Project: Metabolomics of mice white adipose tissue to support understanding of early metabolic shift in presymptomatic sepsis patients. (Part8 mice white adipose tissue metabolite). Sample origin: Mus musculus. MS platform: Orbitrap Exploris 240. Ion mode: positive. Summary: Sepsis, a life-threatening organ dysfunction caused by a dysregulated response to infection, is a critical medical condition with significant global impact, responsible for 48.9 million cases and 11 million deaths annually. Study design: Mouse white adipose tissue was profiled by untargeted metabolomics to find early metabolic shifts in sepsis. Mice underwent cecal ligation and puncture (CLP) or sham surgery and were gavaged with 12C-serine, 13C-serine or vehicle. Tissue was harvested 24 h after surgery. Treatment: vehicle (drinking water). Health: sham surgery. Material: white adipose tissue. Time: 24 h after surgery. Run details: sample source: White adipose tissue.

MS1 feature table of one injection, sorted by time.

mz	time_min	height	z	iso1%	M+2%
99.044	6.54	1.5e5	-	-	-
160.133	6.54	1.3e5	-	-	-
114.128	6.54	6.7e4	-	-	-
304.696	6.54	6.0e4	-	-	-
97.101	6.54	5.7e4	-	-	-
195.088	6.55	2.8e5	-	-	-
478.241	6.55	2.0e5	2	51	-
418.265	6.55	1.9e5	-	-	-
217.107	6.55	9.2e4	-	-	-
372.202	6.56	4.0e5	-	-	-
253.164	6.56	2.7e5	-	-	-
87.044	6.56	1.0e5	-	-	-
213.073	6.56	1.0e5	-	-	-
197.081	6.56	7.9e4	-	-	-
504.265	6.57	1.8e5	-	-	-
349.217	6.57	1.2e5	-	-	-
697.427	6.57	6.9e4	-	-	-
116.107	6.57	6.3e4	-	-	-
125.060	6.57	5.4e4	-	-	-
223.154	6.59	2.9e5	-	-	-
415.254	6.59	1.3e5	-	-	-
87.080	6.59	7.2e4	-	-	-
372.223	6.60	2.4e5	-	-	-
314.217	6.60	2.2e5	-	-	-
177.091	6.60	9.7e4	-	-	-
385.136	6.60	9.5e4	-	-	-
155.107	6.60	8.5e4	-	-	-
432.783	6.60	6.5e4	-	-	-
490.286	6.61	6.4e5	1	20	5
314.850	6.61	1.4e5	-	-	-
97.065	6.61	1.2e5	-	-	-
312.165	6.61	9.3e4	-	-	-
128.107	6.61	8.2e4	-	-	-
382.837	6.61	6.4e4	-	-	-
230.175	6.61	6.2e4	-	-	-
205.988	6.61	5.7e4	-	-	-
497.480	6.62	3.0e5	2	72	-
225.160	6.62	2.8e5	-	-	-
199.126	6.62	1.5e5	-	-	-
164.984	6.62	1.2e5	-	-	-
